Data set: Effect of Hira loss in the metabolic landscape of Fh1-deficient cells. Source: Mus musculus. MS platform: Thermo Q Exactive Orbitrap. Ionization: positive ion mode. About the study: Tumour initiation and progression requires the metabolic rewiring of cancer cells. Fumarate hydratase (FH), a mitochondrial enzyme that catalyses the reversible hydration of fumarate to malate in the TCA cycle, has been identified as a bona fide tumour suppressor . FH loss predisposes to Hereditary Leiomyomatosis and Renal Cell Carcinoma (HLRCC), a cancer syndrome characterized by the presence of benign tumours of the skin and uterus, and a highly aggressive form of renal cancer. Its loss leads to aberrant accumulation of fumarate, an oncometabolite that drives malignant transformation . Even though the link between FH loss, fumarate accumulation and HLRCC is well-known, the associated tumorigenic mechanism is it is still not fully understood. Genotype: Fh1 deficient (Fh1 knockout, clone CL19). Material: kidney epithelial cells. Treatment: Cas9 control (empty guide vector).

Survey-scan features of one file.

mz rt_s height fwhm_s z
444.770 1022 2.4e5 7 -
414.846 1022 2.4e5 8 -
510.741 1022 2.3e5 7 -
696.741 1022 2.0e5 5 -
216.868 1023 2.1e6 8 -
202.892 1023 1.2e6 8 -
344.839 1023 9.3e5 9 -
218.866 1023 4.4e5 9 -
382.796 1023 3.7e5 8 -
338.806 1023 3.5e5 8 -
404.777 1023 3.0e5 6 -
324.830 1023 3.0e5 8 -
612.760 1023 2.2e5 7 -
346.838 1023 2.1e5 7 -
262.856 1023 2.0e5 7 -
298.813 1024 1.0e6 7 -
96.928 1024 8.9e5 12 -
260.857 1024 7.7e5 8 -
284.837 1024 7.4e5 8 -
180.904 1024 4.1e5 13 -
444.795 1024 3.8e5 7 -
360.813 1024 3.4e5 7 -
300.811 1024 2.5e5 8 -
322.858 1024 2.4e5 7 -
528.778 1024 2.2e5 6 -
243.980 1025 1.7e6 19 1
178.873 1025 1.3e6 9 -
90.091 1025 1.1e6 12 -
325.177 1025 1.0e6 16 1
366.961 1025 6.2e5 19 -
272.033 1025 3.6e5 24 -
196.878 1025 3.0e5 8 -
138.919 1025 2.8e5 13 -
276.831 1025 2.2e5 7 -
368.958 1026 2.0e5 14 -
364.963 1027 7.0e5 17 -
288.006 1029 4.6e5 16 -
198.923 1030 8.8e5 17 -
232.040 1030 6.7e5 20 -
332.162 1030 2.2e5 19 -
